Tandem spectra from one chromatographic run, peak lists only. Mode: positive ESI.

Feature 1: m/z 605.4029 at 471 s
605.4029:15 448.2470:9 447.2472:26 429.2378:19 411.2633:14 411.2295:10 410.7618:33 410.2610:44 402.2566:12 401.7584:42 401.2551:100 393.2561:10 392.7546:40 392.2509:77 374.2798:6 373.2764:19 356.2684:17 355.2656:48 337.2531:16 310.2638:7 309.2613:38 145.1017:9

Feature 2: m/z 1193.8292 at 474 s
804.5506:9 803.5495:13 415.2734:3 414.2737:30 413.2695:100

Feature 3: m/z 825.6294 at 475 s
434.3419:12 434.2674:12 426.2508:10 417.3315:20 411.2432:10 410.2643:14 409.2541:14 399.3341:13 392.2973:17 392.2598:10 391.2882:76 374.2786:20 373.2776:100 372.2637:21 371.2592:69 357.2841:10 356.2672:23 355.2655:63 337.2549:36 325.2542:29 309.2591:57 245.1543:13

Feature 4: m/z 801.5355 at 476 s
414.2737:16 413.2701:70 412.2586:25 411.2556:100 391.2872:4

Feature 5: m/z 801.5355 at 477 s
414.2734:23 413.2707:98 412.2580:30 411.2553:100 391.2872:5 373.2759:5

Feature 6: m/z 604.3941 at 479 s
447.2436:32 445.2281:34 427.2244:26 426.7581:27 426.2589:42 418.2584:31 417.2556:19 410.7505:25 410.2631:37 409.7534:47 409.2519:100 408.2486:18 401.7572:32 401.2545:38 400.7488:29 400.2450:50 392.7513:18 373.2696:27 356.2748:16 355.2647:34 325.2536:21 309.2587:24

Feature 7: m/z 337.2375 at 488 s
337.2376:100 335.2242:26 281.2043:13 277.7782:12 277.1028:17 266.1645:16 263.1539:13 240.1349:15 233.1207:14 222.1806:13 215.0042:13 213.1183:15 189.0592:17 176.1456:24 173.1405:14 161.1262:14 161.0707:13 139.1146:16 133.0214:13 120.0807:14 119.0852:15 107.0727:13

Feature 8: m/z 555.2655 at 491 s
555.2646:100 537.2568:4 513.2261:4 511.2417:6 496.2609:4 457.3247:4 449.2443:5 423.3311:4 377.1837:4 375.1726:4 363.2835:4 359.1801:4 357.1701:9 339.1694:5 336.1142:4 331.8132:4 301.2231:4 282.1185:4 251.1931:5 131.0845:4 118.0830:4 107.0871:4

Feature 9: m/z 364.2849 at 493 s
364.2855:100 362.2708:11 346.2661:10 339.2116:6 319.2151:6 315.1899:6 311.2814:7 303.2086:6 282.1552:6 258.1817:6 257.2415:6 257.1522:6 221.1893:6 199.1574:6 175.1578:8 171.0789:6 156.0722:7 147.1157:8 123.0482:7 112.1116:6 107.0830:6 97.0844:6

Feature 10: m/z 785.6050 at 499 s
375.2925:9 359.2880:8 358.2864:86 357.9030:3 357.2865:100 340.2744:6 339.2713:22 321.2603:7 275.2022:5 261.1868:4 247.1712:5 243.2126:7 229.1968:5 221.1550:6 215.1808:8 195.1392:7 189.1646:4 181.1232:4 175.1491:5 161.1332:4 149.1337:3 135.1176:4

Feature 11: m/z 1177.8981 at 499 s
787.6057:6 786.6043:25 785.6030:30 768.5919:4 767.5883:7 393.3029:6 376.2953:15 375.2939:67 359.2877:10 358.2867:82 357.9040:4 357.2866:100 340.2740:6 339.2714:20 321.2596:3 243.2119:3

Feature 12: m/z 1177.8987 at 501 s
787.6059:5 786.6039:25 785.6024:31 768.5903:5 767.5880:8 393.3026:6 376.2956:13 375.2936:68 359.2878:10 358.2870:82 357.9064:5 357.2865:100 340.2739:5 339.2712:21 243.2123:3 195.1393:3

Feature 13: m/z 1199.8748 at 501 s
809.5833:3 808.5842:8 807.5799:14 434.2986:4 433.2953:12 417.2905:3 416.2881:27 415.2854:100 413.2688:5

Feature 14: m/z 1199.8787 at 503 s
809.5843:3 808.5845:9 807.5806:16 434.2971:4 433.2958:14 417.2918:5 416.2877:24 415.2850:100 414.2726:12 413.2690:34

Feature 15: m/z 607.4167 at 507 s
467.2658:10 465.2620:12 450.2641:12 449.2593:32 448.2500:9 447.2463:49 432.2541:10 431.2483:16 429.2326:31 411.2680:8 410.2617:10 402.2620:7 359.2908:8 358.2856:35 357.2812:100 355.2654:9 339.2740:9 261.1879:7 249.1904:9 247.1724:7 221.1556:9 195.1374:8

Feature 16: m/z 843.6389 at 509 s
449.2896:4 416.3261:21 415.3230:63 413.3073:7 399.3177:4 398.3155:33 397.3121:100 395.2997:4 379.3011:6 358.2841:3 357.2816:14 287.2006:4

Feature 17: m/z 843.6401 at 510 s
449.2909:4 417.3296:3 416.3279:17 415.3236:58 413.3085:4 399.3217:7 398.3158:35 397.3129:100 395.2985:3 379.3033:3 358.2840:4 357.2817:16 241.1956:4

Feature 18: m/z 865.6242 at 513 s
491.3317:4 477.3238:5 475.3084:19 474.3306:28 473.3271:100 472.3105:8 471.3100:18 414.2729:3 413.2720:10 357.2849:4

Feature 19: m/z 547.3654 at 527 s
547.3585:100 545.3466:45 544.3353:16 530.2657:29 471.4196:16 307.1866:20 297.1540:16 291.1878:35 289.0616:17 283.2044:21 263.2008:16 261.1937:16 253.2969:16 251.1250:19 249.0692:16 245.1502:19 231.0221:16 173.0855:18 142.9348:22 137.0939:21 130.0486:16 95.0871:27

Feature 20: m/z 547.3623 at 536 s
547.3584:100 545.3450:39 545.3026:20 544.3296:12 531.3188:18 477.3438:17 463.2036:13 432.3081:17 365.2841:13 320.2277:12 309.2677:13 296.1393:12 282.2317:15 263.1658:13 237.0987:12 211.1420:17 208.1546:12 189.1629:12 167.1049:15 142.9361:13 141.0955:14 114.0569:12

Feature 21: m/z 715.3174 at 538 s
715.3206:100 713.4290:42 713.3370:24 703.5150:17 484.2651:20 484.2194:37 483.2142:40 470.1599:17 462.2029:17 419.2343:17 395.1717:59 377.1368:16 374.2279:16 361.2518:22 289.1547:25 232.1048:17 229.0924:16 215.1788:16 197.0839:17 167.0700:25 130.0827:18 121.1043:21

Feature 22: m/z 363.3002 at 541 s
363.3002:100 327.1334:7 317.1619:9 308.9499:8 281.1542:8 273.1988:7 207.0406:8 202.0316:7 201.1595:8 194.0485:7 192.0022:8 184.0788:7 183.1217:8 172.0462:9 163.0266:9 159.1189:14 147.0360:8 139.1122:8 130.0736:8 121.0651:8 110.0613:9 109.1020:10

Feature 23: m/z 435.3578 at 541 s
435.3565:100 433.3201:16 355.2734:15 339.1382:12 313.1693:12 265.2312:12 207.1407:13 185.1390:12 180.1037:13 179.0873:15 175.1512:17 166.1043:12 165.0852:20 155.1472:14 149.1017:12 135.1135:14 123.0834:11 121.1000:12 111.0436:12 95.0857:20 93.0681:20 91.0602:13

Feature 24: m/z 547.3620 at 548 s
547.3665:100 545.3474:41 513.3204:24 511.3457:23 477.2811:22 377.2642:18 331.2254:21 305.2468:19 299.2395:18 285.2216:21 281.1794:22 279.1630:21 259.1671:29 255.1801:31 241.1634:20 223.1741:26 205.0574:18 189.1673:17 181.0892:17 171.1330:20 135.1175:25 107.0849:25

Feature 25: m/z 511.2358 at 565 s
511.2369:100 509.2981:10 473.2726:5 453.3315:5 452.2176:12 449.2491:6 387.2597:5 379.1930:8 356.2682:9 343.1470:5 341.2460:5 292.1246:5 233.1538:5 199.0112:5 183.1171:7 179.1033:6 177.0822:5 175.0681:6 147.1155:6 131.0911:6 129.0576:5 52.0673:5

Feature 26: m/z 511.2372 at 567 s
511.2392:100 509.3202:11 508.3154:10 499.2096:8 497.2618:8 473.3847:8 429.2647:7 393.2034:13 377.2717:7 363.2048:8 355.2228:10 337.2086:21 329.3152:8 297.1536:8 211.0927:9 200.1006:7 181.1185:11 171.1217:10 165.1678:9 163.1076:9 149.1281:8 127.0824:7

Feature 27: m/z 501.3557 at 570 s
501.3567:100 499.3778:29 499.3030:10 486.3215:10 457.3275:9 368.2804:10 367.2321:9 356.6626:9 341.3786:9 307.2020:13 282.1150:10 270.1584:11 257.1568:12 233.1116:11 220.0289:11 207.1751:11 193.1261:11 181.0493:9 157.1057:10 154.0129:12 123.0437:9 109.1050:10

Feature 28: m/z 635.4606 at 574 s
635.4655:9 421.1540:3 373.2329:5 363.3028:5 357.2157:4 356.2195:29 355.2174:100 352.1882:3 340.2081:4 339.2062:5 338.3015:3 338.2088:13 337.2073:52 335.1702:8 334.1759:3 321.2393:5 319.1950:16 317.2151:4 249.1886:3 201.9837:3 173.1378:5

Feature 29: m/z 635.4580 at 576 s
633.4101:7 632.4102:7 371.1466:6 363.3188:8 357.2177:11 356.2195:16 355.2690:7 355.2173:100 353.1874:11 344.2541:19 342.2382:6 339.2192:11 338.2107:13 337.2572:12 337.2072:59 335.1756:11 321.2403:8 320.2083:7 319.1911:7 317.2084:13 225.2218:6 166.0940:6

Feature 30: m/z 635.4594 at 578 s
635.4685:12 541.3724:9 356.2264:14 355.2159:100 353.1802:18 344.2540:20 343.2320:10 342.2422:15 339.1920:20 338.2090:20 337.2065:66 335.1313:16 321.2462:11 320.2576:15 319.1936:13 318.2031:11 317.2098:56 293.2093:15 254.8460:8 181.8577:9 180.1062:10 103.0649:9

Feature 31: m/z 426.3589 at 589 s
426.3638:100 370.2513:9 367.2812:27 358.3311:9 347.0652:9 346.1659:9 343.2430:9 320.2084:11 309.1700:11 299.2647:10 297.2162:17 255.2144:10 240.1071:9 195.0688:10 189.1650:11 175.0708:10 149.1001:15 145.1045:9 144.1016:18 130.0622:10 127.1386:10 123.9316:9

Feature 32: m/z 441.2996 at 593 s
441.2980:100 424.2260:8 407.3316:10 292.1751:8 286.2281:8 276.1499:9 275.1527:15 257.1422:15 254.1132:9 239.1802:9 239.1299:9 230.0197:7 227.1811:9 189.1633:10 177.1611:9 175.1499:9 171.1176:10 149.1385:15 140.0706:9 137.0959:10 123.1184:9 96.9235:9

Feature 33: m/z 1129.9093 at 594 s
361.3026:4 360.3003:34 359.2991:100 342.2890:4 341.2859:16 323.2749:5 263.2016:3 249.1860:4 245.2272:3 223.1700:3 209.1546:3 195.1391:5 177.1644:4 169.1230:3 163.1491:3 149.1328:4

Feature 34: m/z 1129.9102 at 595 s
361.3029:4 360.3003:28 359.2991:100 342.2889:4 341.2861:15 323.2744:5 263.2019:3 249.1860:3 245.2275:3 223.1703:3 209.1546:4 195.1391:4 177.1645:3 169.1230:3 163.1489:4 149.1326:4

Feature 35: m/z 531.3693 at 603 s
531.3681:100 529.3597:43 528.3561:22 513.3585:14 453.3528:15 451.2584:13 433.2610:13 370.1096:13 309.2344:14 301.1384:15 293.2283:13 289.1823:18 247.1966:16 207.0963:14 201.1303:17 197.1342:31 195.1104:15 171.1159:16 159.1189:14 157.1028:13 149.1369:17 109.1000:14

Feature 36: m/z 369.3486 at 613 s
328.2445:11 327.2306:28 313.3220:18 311.1507:10 296.2983:27 268.1522:10 263.2129:13 250.2181:9 239.1804:10 228.2403:13 227.0178:10 226.0963:10 190.9882:10 161.1310:21 160.1516:19 159.1498:100 147.1144:9 145.1358:19 142.1217:39 128.1062:10 121.0988:11 95.0869:11

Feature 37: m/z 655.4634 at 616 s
655.4649:6 373.2016:7 357.2001:7 356.1994:23 355.1958:100 354.1979:6 353.1941:7 339.1877:8 338.1856:15 337.1843:78 336.1798:4 335.1731:11

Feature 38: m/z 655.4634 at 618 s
655.4653:7 373.2044:7 357.2022:7 356.1978:25 355.1958:100 354.1957:4 353.1968:9 339.1861:7 338.1878:17 337.1841:69 336.1855:3 335.1821:9 271.0843:3

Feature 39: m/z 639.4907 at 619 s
639.4903:29 376.2909:5 376.2453:8 375.2437:30 361.2342:4 358.2355:27 357.2324:100 355.1988:4 346.2688:23 343.2649:4 343.2230:10 341.2152:10 341.1424:5 340.2243:17 339.2224:76 337.2285:6 337.1880:5 322.2117:10 321.2105:26 319.2283:10 157.9450:4 147.0649:4

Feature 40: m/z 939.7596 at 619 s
641.4984:11 640.4932:44 639.4918:100 377.2458:3 376.2462:3 375.2439:21 358.2353:13 357.2330:37 340.2254:7 339.2213:22 321.2124:4

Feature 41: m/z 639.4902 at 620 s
639.4879:11 376.2485:8 375.2425:41 359.2311:5 358.2318:25 357.2318:100 355.2065:4 346.2684:6 343.2288:9 341.2322:7 341.2068:5 340.2253:32 339.2764:5 339.2216:69 323.2640:5 322.2133:6 321.2117:26 319.2376:5 315.2283:5 303.2302:5 105.0684:6 103.0396:10

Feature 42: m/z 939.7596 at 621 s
642.5089:4 641.4955:10 640.4952:46 639.4894:100 637.4783:4 480.3465:3 479.3553:6 375.2425:17 358.2347:7 357.2326:34 340.2261:4 339.2211:28

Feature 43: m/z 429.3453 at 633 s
429.3484:100 386.2628:4 371.1955:5 369.3106:10 369.1693:5 350.1527:5 345.1886:4 322.2083:4 308.1046:4 281.8310:5 281.1406:4 251.1770:4 235.0973:4 230.1375:5 201.0945:4 178.9529:4 176.1612:5 169.1590:5 165.0927:10 159.1514:6 95.0833:4 52.0429:4

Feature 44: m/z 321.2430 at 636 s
321.2411:100 291.1262:8 269.2274:7 259.2148:8 259.1764:8 228.1333:7 225.0303:7 206.1088:8 204.1927:8 201.1196:7 199.1147:7 190.1635:6 168.0312:7 164.1474:7 157.0916:6 153.0249:8 150.1322:8 143.0808:10 131.0807:8 121.1064:7 121.0232:7 70.0229:8

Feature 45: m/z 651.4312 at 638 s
651.4316:12 648.4503:5 391.1925:3 373.1908:15 372.1927:23 371.1891:100 370.1915:5 369.1961:13 355.1767:6 354.1797:13 353.1797:46 351.2817:5 351.1710:6 350.2677:8 321.2446:6 304.2632:4 271.0817:7 269.0807:4 247.0962:3 217.0477:3 215.0575:10 185.0098:4

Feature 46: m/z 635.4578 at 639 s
635.4571:30 633.4196:6 375.2389:4 374.2395:10 373.2272:59 357.2198:4 356.2199:23 355.2165:100 340.2233:5 339.2018:6 338.2170:12 337.2072:48 337.1338:5 335.1200:4 327.2261:4 322.2447:5 321.2401:21 297.1466:7 265.0300:4 215.1115:4 201.1676:5 171.1032:4

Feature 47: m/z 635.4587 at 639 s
635.4590:38 633.4381:9 633.3407:5 374.2284:14 373.2279:56 371.1935:7 367.2504:6 359.2605:5 357.2193:9 356.2184:21 355.2167:100 338.2107:7 337.2060:67 335.2193:8 335.1252:14 334.7590:5 329.2132:5 322.2402:8 321.2424:18 201.1310:5 166.0878:5 133.1032:6

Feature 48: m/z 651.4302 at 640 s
651.4357:15 649.4566:9 648.4592:9 389.1996:9 373.1866:19 372.1945:25 371.1902:100 369.1958:10 357.1339:7 355.1784:14 353.1800:51 351.2736:12 351.1820:9 351.1561:8 350.2658:14 349.2712:7 343.2291:8 321.2408:14 228.0445:7 199.1541:9 185.0083:8 173.0120:8

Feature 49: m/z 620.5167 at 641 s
540.0088:6 477.9908:4 322.2456:23 321.2417:100

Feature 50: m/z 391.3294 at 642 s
391.3291:100 373.2034:13 371.1937:13 370.1776:19 368.1536:11 353.1778:16 352.1861:15 351.1691:12 337.2453:18 331.2681:16 315.1219:12 299.1234:11 279.0909:15 277.1914:12 203.1657:12 199.1464:10 165.0409:10 161.1308:12 159.1295:11 126.9838:11 123.0845:10 102.0543:11

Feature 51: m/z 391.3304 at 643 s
391.3292:100 389.2111:10 371.1870:41 369.1786:12 357.1502:10 353.1818:31 351.1583:14 284.1113:10 255.0759:11 233.0748:10 227.0625:10 209.0645:12 196.1222:16 181.0196:10 171.0073:15 167.0533:14 165.0394:12 157.0095:11 136.0345:10 133.1037:10 121.0649:12 95.0851:10

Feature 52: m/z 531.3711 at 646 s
531.3772:100 529.3651:28 488.0675:14 471.3372:13 424.1938:12 367.3193:12 343.6516:12 338.1721:12 322.2833:16 317.2430:12 271.2439:11 225.1591:12 217.1925:19 194.1397:12 190.1665:11 185.1346:18 180.0715:12 166.0914:15 148.1250:12 109.1013:16 105.0684:12 95.0851:12

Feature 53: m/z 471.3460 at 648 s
471.3462:100 469.3454:71 451.3476:9 435.3026:11 382.3308:10 369.8377:9 321.2847:13 319.1327:10 311.9965:10 274.2737:9 261.2189:11 252.1368:11 227.1843:17 219.1124:12 218.1337:11 203.1432:14 192.0183:10 171.1162:17 163.1456:13 138.0846:12 135.1228:10 109.0997:13

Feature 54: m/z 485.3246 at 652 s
485.3244:100 483.4065:14 483.3063:20 428.6632:14 398.2730:46 397.2727:68 359.2754:14 356.9432:13 328.0749:13 301.6935:13 288.1997:13 243.1376:14 212.1508:13 177.0919:14 169.1071:13 163.1531:16 160.0778:13 158.9656:12 140.0671:18 129.0709:23 123.0544:14 109.0602:12

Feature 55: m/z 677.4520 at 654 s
677.4479:100 655.7588:7 645.4916:7 620.4331:11 619.4490:9 607.2887:11 417.0714:7 413.2522:7 392.1723:8 357.1125:7 355.2630:9 352.1005:7 349.2479:9 323.1972:7 290.2350:8 251.2084:8 236.1315:7 216.8643:7 180.1014:7 170.7864:7 168.1006:8 103.0394:9

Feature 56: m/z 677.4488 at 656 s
677.4499:100 639.4304:9 619.4392:10 516.0752:9 488.1197:9 423.4772:10 417.2744:9 398.1466:9 378.2816:10 377.2742:11 369.2110:10 363.1971:9 349.2231:15 343.2387:11 321.2489:10 307.1560:10 300.0835:13 269.1525:10 242.9208:9 218.0867:10 133.0853:9 111.0748:11

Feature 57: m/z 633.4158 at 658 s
633.4249:100 631.4468:13 602.4633:13 593.4661:14 539.2094:15 531.1759:14 419.2947:13 405.3434:16 380.1998:14 350.1411:13 337.2255:22 335.1336:15 331.2219:31 321.2453:15 319.2094:14 305.2437:21 279.2039:16 264.1699:14 258.1597:15 257.0240:15 235.1323:14 188.0969:15

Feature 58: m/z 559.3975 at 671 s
559.3970:100 557.5243:10 557.3795:71 556.3524:10 541.3732:16 448.1525:8 350.1669:9 334.1512:13 333.1598:9 329.2751:8 323.1968:10 306.2298:10 293.2019:8 269.2029:8 263.1740:9 263.1466:8 262.1576:8 251.1932:9 191.1491:9 181.1397:8 131.0863:8 107.0950:10

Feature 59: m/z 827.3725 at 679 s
827.3741:100 825.5384:12 824.9590:10 739.3185:12 532.3539:13 499.4091:10 499.3386:16 494.0884:10 483.2292:11 414.2947:10 384.2336:9 357.2814:13 349.2267:10 341.0252:11 307.1180:10 279.0943:11 215.1406:10 209.0434:17 198.0811:9 197.0766:14 155.1073:11 109.0294:11

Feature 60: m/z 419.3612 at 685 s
419.3605:100 416.2594:13 414.3271:12 384.8530:11 362.3410:11 360.9915:11 357.2315:10 356.2448:11 341.2525:10 336.2040:10 331.2076:11 287.0702:12 281.0434:10 276.1067:10 255.0549:12 249.0646:11 203.0834:11 166.9991:10 160.0525:12 150.9809:11 149.0599:11 139.0760:10

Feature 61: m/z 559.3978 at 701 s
559.4005:100 557.4825:28 557.3825:24 442.1899:19 439.3563:17 374.2590:18 373.2368:25 353.9984:20 337.2370:25 327.2355:21 289.1630:18 285.2050:18 283.1241:21 243.1072:18 207.0205:16 201.1877:17 168.1137:16 168.0826:19 161.1386:19 152.0800:20 109.0646:19 102.0665:17

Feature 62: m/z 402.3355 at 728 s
402.3348:11 373.2666:12 364.1180:11 345.2213:11 316.0187:12 295.0736:11 269.9355:11 230.1040:11 205.1823:11 199.0130:11 193.0055:18 189.1274:24 174.9836:14 171.1360:11 169.0073:12 138.0867:25 122.0665:15 121.0651:100 117.9574:12 103.0554:19 91.0564:12 90.0650:12

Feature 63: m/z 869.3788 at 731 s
869.3805:100 793.1113:11 555.0540:12 553.2010:11 485.3519:9 483.2128:14 463.1980:16 456.2034:14 455.1921:12 437.1781:14 409.1964:13 385.1712:9 371.9656:9 344.2296:9 309.0921:12 279.0955:10 250.9573:11 219.0643:19 198.0809:15 197.0820:19 169.0526:19 97.1016:12

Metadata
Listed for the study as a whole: Homo sapiens, Rattus norvegicus
MS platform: maXis
Preparation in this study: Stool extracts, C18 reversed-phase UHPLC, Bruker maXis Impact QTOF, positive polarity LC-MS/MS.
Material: stool
Method: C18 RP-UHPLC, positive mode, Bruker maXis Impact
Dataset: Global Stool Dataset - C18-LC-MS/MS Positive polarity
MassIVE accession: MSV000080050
